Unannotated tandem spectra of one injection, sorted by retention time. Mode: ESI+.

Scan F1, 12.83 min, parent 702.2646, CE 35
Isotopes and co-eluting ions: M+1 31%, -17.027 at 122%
447.518	100

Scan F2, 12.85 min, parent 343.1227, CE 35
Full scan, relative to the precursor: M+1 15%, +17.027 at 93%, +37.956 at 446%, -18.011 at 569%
122.086	3;
145.116	6;
162.870	8;
179.962	2;
210.118	3;
258.917	2;
270.963	5;
289.113	3;
290.306	2;
300.224	2;
301.058	12;
307.266	4;
314.335	81;
324.345	100;
325.265	58;
327.209	3

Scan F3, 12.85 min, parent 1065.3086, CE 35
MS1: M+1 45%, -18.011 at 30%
519.574	79;
919.203	100

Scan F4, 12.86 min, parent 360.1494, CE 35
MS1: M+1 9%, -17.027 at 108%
126.986	4;
145.122	4;
162.916	4;
180.146	6;
198.132	5;
258.321	2;
259.013	3;
289.006	17;
306.121	1;
306.942	10;
324.068	15;
324.954	100;
340.963	2;
342.312	19;
343.033	57

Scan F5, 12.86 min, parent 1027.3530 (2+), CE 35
563.638	100;
656.475	67;
894.799	44

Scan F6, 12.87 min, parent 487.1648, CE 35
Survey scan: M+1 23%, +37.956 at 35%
144.911	9;
162.932	14;
198.892	5;
210.848	2;
222.954	6;
229.143	4;
234.964	2;
258.826	6;
271.240	14;
276.009	6;
284.276	6;
289.039	31;
306.011	1;
325.149	100;
375.426	7;
431.216	11

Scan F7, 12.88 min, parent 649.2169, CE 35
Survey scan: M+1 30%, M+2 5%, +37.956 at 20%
229.800	72;
316.213	27;
393.181	20;
395.476	100;
419.249	80;
544.516	70;
630.658	56

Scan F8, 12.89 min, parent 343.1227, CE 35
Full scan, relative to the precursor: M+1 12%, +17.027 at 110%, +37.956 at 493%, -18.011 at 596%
144.826	1;
148.134	3;
155.946	2;
221.765	11;
260.229	3;
269.873	3;
284.209	2;
288.826	13;
324.698	100;
326.035	10

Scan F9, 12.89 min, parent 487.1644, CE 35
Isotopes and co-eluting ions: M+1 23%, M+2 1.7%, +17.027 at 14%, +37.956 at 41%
223.030	4;
240.997	4;
251.226	10;
252.881	4;
259.200	6;
271.039	15;
276.999	2;
288.360	13;
289.107	14;
294.316	2;
312.376	2;
325.014	100;
325.982	2;
387.941	5;
397.095	8;
450.691	4;
469.191	4

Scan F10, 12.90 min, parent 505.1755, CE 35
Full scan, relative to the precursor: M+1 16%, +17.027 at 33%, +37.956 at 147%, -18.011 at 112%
254.762	11;
262.317	62;
268.037	100;
282.239	68;
289.043	16;
306.347	22;
325.023	53;
326.262	44;
352.767	12

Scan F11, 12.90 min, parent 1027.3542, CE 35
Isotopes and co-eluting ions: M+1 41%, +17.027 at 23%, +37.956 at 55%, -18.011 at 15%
621.732	34;
743.578	100;
849.715	62;
981.655	79

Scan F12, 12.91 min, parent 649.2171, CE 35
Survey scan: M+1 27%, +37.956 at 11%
289.175	49;
302.307	31;
303.359	57;
480.876	10;
487.337	100;
535.175	58;
573.431	45;
587.508	58

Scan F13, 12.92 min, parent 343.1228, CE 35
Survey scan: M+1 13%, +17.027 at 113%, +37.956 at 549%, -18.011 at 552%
125.011	4;
144.971	17;
181.011	4;
186.233	6;
243.093	3;
247.030	11;
258.956	10;
285.062	9;
288.832	23;
290.007	28;
325.120	100;
326.204	10;
327.239	4

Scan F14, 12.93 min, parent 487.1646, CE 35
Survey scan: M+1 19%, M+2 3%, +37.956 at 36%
145.121	5;
155.164	1;
162.178	1;
162.913	4;
223.060	1;
235.108	5;
247.073	2;
252.948	2;
253.774	1;
258.960	7;
271.161	9;
289.187	31;
294.271	1;
306.964	1;
324.325	13;
325.050	100;
431.323	4;
450.651	3

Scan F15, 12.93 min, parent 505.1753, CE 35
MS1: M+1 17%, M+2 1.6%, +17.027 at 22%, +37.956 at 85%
197.221	96;
224.201	23;
266.281	100;
271.243	32;
422.849	26;
445.149	23;
487.348	18

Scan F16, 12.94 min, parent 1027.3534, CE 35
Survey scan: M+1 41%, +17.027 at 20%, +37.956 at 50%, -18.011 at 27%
562.763	42;
795.339	17;
820.220	97;
956.689	100

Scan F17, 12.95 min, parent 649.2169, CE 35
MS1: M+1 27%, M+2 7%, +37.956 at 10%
271.079	24;
288.811	19;
455.781	22;
485.812	17;
560.468	100;
576.957	26;
630.604	12

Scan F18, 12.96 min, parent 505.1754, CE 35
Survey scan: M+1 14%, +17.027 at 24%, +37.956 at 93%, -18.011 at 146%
235.125	38;
254.003	14;
296.369	25;
325.309	22;
326.285	52;
449.050	100;
486.680	20;
488.377	24

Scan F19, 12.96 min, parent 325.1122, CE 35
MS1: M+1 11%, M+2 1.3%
126.982	6;
128.064	3;
144.878	7;
145.962	7;
162.879	14;
163.909	14;
186.155	5;
212.140	3;
213.149	2;
224.084	4;
232.981	2;
247.999	4;
253.957	6;
259.034	9;
259.996	8;
268.117	24;
269.248	100;
270.249	9;
271.981	29;
288.965	17;
289.843	93;
308.030	11

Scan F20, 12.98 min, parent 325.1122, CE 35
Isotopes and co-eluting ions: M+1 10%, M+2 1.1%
96.939	2;
108.979	2;
126.944	14;
144.891	20;
162.875	31;
199.089	2;
211.035	1;
216.938	2;
222.990	4;
229.044	2;
235.154	2;
247.020	4;
253.047	14;
258.078	4;
258.886	14;
268.142	9;
269.224	4;
270.958	37;
287.030	2;
288.348	25;
288.964	100;
306.969	8

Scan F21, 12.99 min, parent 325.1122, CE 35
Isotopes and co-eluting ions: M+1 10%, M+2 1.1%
109.855	1;
127.010	9;
128.045	6;
144.901	8;
146.003	8;
162.829	14;
163.930	10;
193.940	2;
212.101	2;
217.978	2;
224.048	4;
230.208	2;
236.145	2;
248.024	3;
253.933	12;
259.965	10;
268.333	35;
269.186	95;
270.226	14;
271.994	40;
290.024	100;
308.009	5

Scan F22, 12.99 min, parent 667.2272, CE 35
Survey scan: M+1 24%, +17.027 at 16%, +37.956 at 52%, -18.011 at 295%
648.555	100

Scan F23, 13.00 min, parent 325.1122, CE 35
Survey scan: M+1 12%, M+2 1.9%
96.960	2;
108.991	2;
127.025	14;
144.965	19;
162.895	33;
192.839	1;
199.046	2;
216.976	3;
222.980	4;
229.070	1;
240.863	2;
247.105	5;
253.180	11;
258.191	5;
259.053	15;
268.239	11;
269.238	3;
270.998	34;
287.228	2;
288.293	20;
288.913	100;
306.994	10

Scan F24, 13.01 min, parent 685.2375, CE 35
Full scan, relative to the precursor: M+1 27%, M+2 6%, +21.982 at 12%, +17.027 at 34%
335.353	40;
521.779	42;
642.425	100

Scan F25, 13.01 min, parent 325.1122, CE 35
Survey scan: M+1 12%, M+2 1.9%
144.942	3;
145.949	3;
162.950	4;
163.893	2;
186.176	4;
212.128	2;
213.078	1;
248.113	1;
253.941	2;
268.156	26;
269.133	100;
270.270	11;
271.915	4;
289.312	3;
289.977	15;
307.993	2

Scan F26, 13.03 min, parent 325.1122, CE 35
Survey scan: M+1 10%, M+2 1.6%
96.970	2;
109.004	1;
126.907	10;
144.999	15;
163.026	23;
199.008	1;
217.018	3;
222.949	3;
228.982	2;
234.895	1;
240.818	2;
247.064	4;
252.958	10;
259.041	9;
268.139	9;
269.244	3;
270.978	31;
287.208	1;
288.819	100;
307.085	7

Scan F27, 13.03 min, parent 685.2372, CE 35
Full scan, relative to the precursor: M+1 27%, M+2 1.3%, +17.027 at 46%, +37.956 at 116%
222.368	100;
336.514	79;
420.430	45;
568.936	94

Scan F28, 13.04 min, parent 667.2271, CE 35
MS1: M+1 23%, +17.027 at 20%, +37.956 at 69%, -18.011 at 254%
608.038	100

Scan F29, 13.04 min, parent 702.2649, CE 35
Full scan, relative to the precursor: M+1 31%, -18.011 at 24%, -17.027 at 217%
381.574	100;
435.579	40;
540.229	51

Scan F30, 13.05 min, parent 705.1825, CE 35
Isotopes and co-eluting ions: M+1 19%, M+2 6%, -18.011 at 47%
363.161	5;
381.262	10;
525.311	25;
543.230	100

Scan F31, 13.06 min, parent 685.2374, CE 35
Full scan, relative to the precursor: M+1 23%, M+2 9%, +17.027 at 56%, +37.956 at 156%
420.033	100;
613.074	27

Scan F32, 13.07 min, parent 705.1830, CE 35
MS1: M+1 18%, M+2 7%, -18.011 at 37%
363.157	6;
381.174	8;
525.273	29;
543.175	100

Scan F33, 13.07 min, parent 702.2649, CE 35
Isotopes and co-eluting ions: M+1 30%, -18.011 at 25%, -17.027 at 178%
351.393	34;
572.906	100

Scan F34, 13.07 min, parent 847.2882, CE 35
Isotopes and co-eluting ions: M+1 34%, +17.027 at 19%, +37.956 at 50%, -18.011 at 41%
616.161	14;
801.799	100

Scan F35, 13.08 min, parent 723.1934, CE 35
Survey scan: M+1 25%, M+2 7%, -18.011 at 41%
500.786	100;
705.542	62

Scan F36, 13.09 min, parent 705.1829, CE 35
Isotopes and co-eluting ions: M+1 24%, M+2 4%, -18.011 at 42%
363.073	5;
381.103	10;
525.183	29;
543.262	100

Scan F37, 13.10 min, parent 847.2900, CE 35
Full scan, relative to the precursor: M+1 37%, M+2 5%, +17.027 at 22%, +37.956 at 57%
787.836	100;
802.156	46

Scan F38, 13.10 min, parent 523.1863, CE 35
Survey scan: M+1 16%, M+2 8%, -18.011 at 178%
254.183	81;
268.190	31;
271.068	21;
296.746	83;
487.195	27;
504.491	8;
505.472	100

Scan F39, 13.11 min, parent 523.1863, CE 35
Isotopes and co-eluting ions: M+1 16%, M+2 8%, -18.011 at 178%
174.059	2;
264.317	1;
273.117	3;
354.149	14;
363.096	100;
425.019	1;
488.520	1

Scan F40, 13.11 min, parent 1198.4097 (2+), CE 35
1081.952	100

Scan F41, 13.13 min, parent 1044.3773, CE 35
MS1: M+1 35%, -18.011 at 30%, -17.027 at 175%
630.105	100

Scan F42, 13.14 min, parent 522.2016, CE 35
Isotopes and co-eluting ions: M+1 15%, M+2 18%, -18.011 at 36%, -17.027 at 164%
180.206	7;
257.871	6;
268.270	16;
270.340	100;
284.250	2;
294.676	14;
296.351	40;
300.364	3;
311.227	2;
352.359	4;
360.348	3

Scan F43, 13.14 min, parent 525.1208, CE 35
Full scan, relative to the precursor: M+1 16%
273.094	11;
354.219	22;
363.185	100

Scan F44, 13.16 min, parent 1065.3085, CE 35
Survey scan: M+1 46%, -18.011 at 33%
920.695	27;
939.815	100;
1023.881	36

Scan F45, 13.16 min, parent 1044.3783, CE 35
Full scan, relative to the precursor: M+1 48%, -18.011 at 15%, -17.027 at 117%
880.927	100

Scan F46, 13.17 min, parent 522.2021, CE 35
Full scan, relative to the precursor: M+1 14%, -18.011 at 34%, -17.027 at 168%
225.241	12;
269.330	25;
296.259	40;
297.347	100;
324.904	44;
326.748	14;
354.193	9;
449.510	12

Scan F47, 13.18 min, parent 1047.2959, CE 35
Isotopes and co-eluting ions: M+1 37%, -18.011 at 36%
885.391	29;
1029.070	100

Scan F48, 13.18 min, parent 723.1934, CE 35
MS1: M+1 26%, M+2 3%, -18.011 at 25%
383.032	84;
666.278	100

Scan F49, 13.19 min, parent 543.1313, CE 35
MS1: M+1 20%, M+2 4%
363.180	23;
371.081	1;
381.120	100

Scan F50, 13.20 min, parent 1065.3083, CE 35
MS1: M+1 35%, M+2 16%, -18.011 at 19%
902.626	33;
919.302	26;
920.682	46;
994.822	100

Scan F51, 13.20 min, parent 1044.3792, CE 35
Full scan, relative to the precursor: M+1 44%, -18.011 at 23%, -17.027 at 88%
581.191	100;
633.872	68;
984.644	23

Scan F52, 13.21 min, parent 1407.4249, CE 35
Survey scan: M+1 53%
1036.184	100

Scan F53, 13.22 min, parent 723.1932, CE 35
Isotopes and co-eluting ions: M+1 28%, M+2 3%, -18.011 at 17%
440.954	100

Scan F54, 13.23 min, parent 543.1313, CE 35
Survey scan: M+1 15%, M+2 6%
201.187	1;
363.100	28;
381.119	100

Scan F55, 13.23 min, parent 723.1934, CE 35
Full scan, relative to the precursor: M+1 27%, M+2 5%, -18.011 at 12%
443.161	100;
544.032	29;
550.941	39;
652.541	30

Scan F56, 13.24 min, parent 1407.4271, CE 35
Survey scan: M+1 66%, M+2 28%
943.948	8;
979.717	19;
1009.923	29;
1075.946	100

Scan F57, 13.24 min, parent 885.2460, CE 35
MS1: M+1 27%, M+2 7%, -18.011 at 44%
723.363	100

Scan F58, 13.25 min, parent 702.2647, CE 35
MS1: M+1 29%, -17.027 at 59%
335.458	98;
541.193	35;
570.264	62;
686.558	100

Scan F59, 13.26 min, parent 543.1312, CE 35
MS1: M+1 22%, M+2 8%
363.155	34;
381.144	100

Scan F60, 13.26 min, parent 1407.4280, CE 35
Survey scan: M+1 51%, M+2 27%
1128.568	100;
1276.278	67

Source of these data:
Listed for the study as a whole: Petroselinum crispum, blank sample
Instrument: LTQ-FT (Thermo Fisher Scientific)
Run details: organism: Petroselinum crispum; treatment: cultivation shelf grown; cultivar: Paramount
Study: LC-MS analysis of parsley
Accession: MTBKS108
